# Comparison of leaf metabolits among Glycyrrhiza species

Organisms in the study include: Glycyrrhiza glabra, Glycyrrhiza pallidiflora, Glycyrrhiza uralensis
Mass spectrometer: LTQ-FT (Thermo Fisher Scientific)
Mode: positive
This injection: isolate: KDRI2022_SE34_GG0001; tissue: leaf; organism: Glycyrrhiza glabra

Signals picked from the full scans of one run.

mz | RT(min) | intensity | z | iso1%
509.166 | 31.01 | 2.6e4 | - | -
774.232 | 31.03 | 1.0e5 | 1 | 38
779.186 | 31.03 | 6.7e4 | - | -
757.205 | 31.03 | 3.1e4 | 1 | 30
387.112 | 31.03 | 2.5e4 | - | -
388.233 | 31.06 | 3.0e4 | - | -
393.189 | 31.06 | 2.4e4 | - | -
583.180 | 31.12 | 7.4e4 | 1 | 19
583.194 | 31.12 | 6.0e4 | - | -
605.160 | 31.12 | 3.1e4 | 1 | 30
291.602 | 31.12 | 2.4e4 | - | -
433.100 | 31.15 | 4.5e4 | 1 | 26
433.108 | 31.15 | 3.5e4 | - | -
810.400 | 31.15 | 3.4e4 | - | -
455.095 | 31.15 | 2.7e4 | - | -
235.181 | 31.18 | 1.2e5 | - | -
571.143 | 31.18 | 7.0e4 | 1 | 23
549.140 | 31.18 | 3.2e4 | - | -
497.200 | 31.18 | 2.7e4 | - | -
492.244 | 31.18 | 2.5e4 | - | -
377.121 | 31.27 | 8.4e4 | 1 | 19
372.166 | 31.27 | 7.6e4 | 1 | 28
810.902 | 31.29 | 2.9e4 | 1 | 22
371.168 | 31.29 | 2.8e4 | - | -
379.038 | 31.29 | 2.7e4 | - | -
810.918 | 31.35 | 1.1e5 | - | -
432.187 | 31.35 | 8.5e4 | 1 | 18
437.142 | 31.35 | 7.2e4 | 1 | 21
811.419 | 31.35 | 4.9e4 | - | -
566.238 | 31.35 | 3.2e4 | 1 | 31
1124.683 | 31.38 | 7.1e4 | - | -
609.256 | 31.38 | 5.4e4 | 1 | 40
308.001 | 31.38 | 5.3e4 | - | -
581.150 | 31.38 | 4.1e4 | - | -
810.874 | 31.38 | 2.6e4 | 2 | 51
693.203 | 31.38 | 2.6e4 | - | -
843.257 | 31.44 | 5.7e4 | 1 | 28
514.286 | 31.44 | 3.8e4 | 1 | 31
519.242 | 31.47 | 1.1e5 | 1 | 20
572.234 | 31.49 | 4.4e4 | 1 | 34
543.242 | 31.52 | 4.9e4 | - | -
577.190 | 31.52 | 4.6e4 | 1 | 17
538.286 | 31.55 | 4.4e4 | 1 | 18
503.249 | 31.55 | 4.1e4 | - | -
810.373 | 31.55 | 2.8e4 | - | -
742.293 | 31.59 | 8.0e4 | 1 | 40
747.248 | 31.59 | 6.2e4 | 1 | 28
545.202 | 31.59 | 4.0e4 | 1 | 30
614.245 | 31.62 | 2.7e4 | - | -
449.105 | 31.70 | 2.8e4 | - | -
235.181 | 31.73 | 1.1e5 | - | -
297.575 | 31.73 | 5.1e4 | 2 | 35
807.285 | 31.76 | 8.5e4 | 1 | 36
617.138 | 31.76 | 7.9e4 | - | -
709.208 | 31.76 | 7.0e4 | 2 | 56
513.134 | 31.76 | 5.1e4 | 2 | 61
393.151 | 31.76 | 3.9e4 | - | -
412.128 | 31.76 | 3.9e4 | - | -
231.102 | 31.76 | 3.3e4 | - | -
271.188 | 31.76 | 3.0e4 | - | -
802.287 | 31.76 | 2.8e4 | 1 | 37
802.315 | 31.76 | 2.7e4 | - | -
379.039 | 31.76 | 2.6e4 | - | -
308.567 | 31.76 | 2.5e4 | - | -
297.583 | 31.79 | 1.3e5 | 2 | 21
449.108 | 31.79 | 1.3e5 | 1 | 19
235.181 | 31.79 | 1.3e5 | - | -
802.330 | 31.79 | 1.2e5 | 1 | 45
297.577 | 31.79 | 1.2e5 | 2 | 54
617.123 | 31.79 | 9.6e4 | 1 | 25
297.581 | 31.79 | 8.7e4 | 2 | 51
287.055 | 31.79 | 7.7e4 | - | -
1004.341 | 31.79 | 7.4e4 | 1 | 58
1009.297 | 31.79 | 5.8e4 | 1 | 52
410.170 | 31.79 | 5.8e4 | 1 | 25
297.586 | 31.79 | 5.7e4 | 2 | 47
614.140 | 31.79 | 5.4e4 | 2 | 74
608.202 | 31.79 | 5.3e4 | 2 | 58
555.208 | 31.79 | 4.9e4 | - | -
393.144 | 31.79 | 4.7e4 | 1 | 22
905.283 | 31.79 | 4.1e4 | 2 | 80
308.574 | 31.79 | 3.3e4 | - | -
416.140 | 31.79 | 3.0e4 | - | -
810.214 | 31.79 | 2.6e4 | 2 | 59
596.160 | 31.81 | 1.1e5 | - | -
1189.326 | 31.81 | 9.7e4 | 1 | 61
1081.245 | 31.81 | 8.0e4 | 1 | 56
1206.352 | 31.81 | 6.3e4 | 1 | 64
410.177 | 31.81 | 4.6e4 | 1 | 21
465.110 | 31.81 | 4.4e4 | 1 | 23
354.175 | 31.81 | 3.5e4 | - | -
297.573 | 31.81 | 3.1e4 | 2 | 58
1059.264 | 31.81 | 3.0e4 | - | -
465.088 | 31.84 | 4.7e4 | 1 | 20
298.084 | 31.84 | 4.6e4 | - | -
465.096 | 31.84 | 2.7e4 | - | -
513.636 | 31.84 | 2.6e4 | - | -
449.178 | 31.86 | 2.6e4 | - | -
487.085 | 31.89 | 7.0e4 | - | -
746.324 | 31.89 | 5.7e4 | 1 | 26
